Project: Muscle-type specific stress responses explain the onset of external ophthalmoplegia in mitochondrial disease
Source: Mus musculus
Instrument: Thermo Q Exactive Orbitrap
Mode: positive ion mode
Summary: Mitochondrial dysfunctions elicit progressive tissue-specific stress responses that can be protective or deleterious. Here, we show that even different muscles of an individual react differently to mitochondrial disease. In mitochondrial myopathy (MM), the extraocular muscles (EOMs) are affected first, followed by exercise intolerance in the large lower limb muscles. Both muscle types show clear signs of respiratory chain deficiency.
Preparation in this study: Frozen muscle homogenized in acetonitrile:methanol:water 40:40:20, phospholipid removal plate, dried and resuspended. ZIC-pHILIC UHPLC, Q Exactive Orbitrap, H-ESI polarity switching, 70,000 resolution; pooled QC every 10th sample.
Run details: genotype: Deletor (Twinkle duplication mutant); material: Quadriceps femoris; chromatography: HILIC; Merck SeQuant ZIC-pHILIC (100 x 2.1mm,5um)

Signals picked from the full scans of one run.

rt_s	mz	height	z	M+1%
1253	74.097	4.4e6	-	-
1262	114.066	2.9e6	-	-
1266	59.061	5.2e6	-	-
1267	114.066	3.2e6	-	-
1271	59.061	4.7e6	-	-
1275	74.097	3.5e6	-	-
1287	83.060	4.4e6	-	-
1287	114.066	3.6e6	-	-
1303	59.061	2.8e6	-	-
1318	114.066	3.8e6	-	-
1318	74.097	3.1e6	-	-
1324	74.097	2.7e6	-	-
1345	83.060	3.9e6	-	-
1363	83.060	4.6e6	-	-
1370	83.061	3.1e6	-	-
1400	83.061	3.8e6	-	-
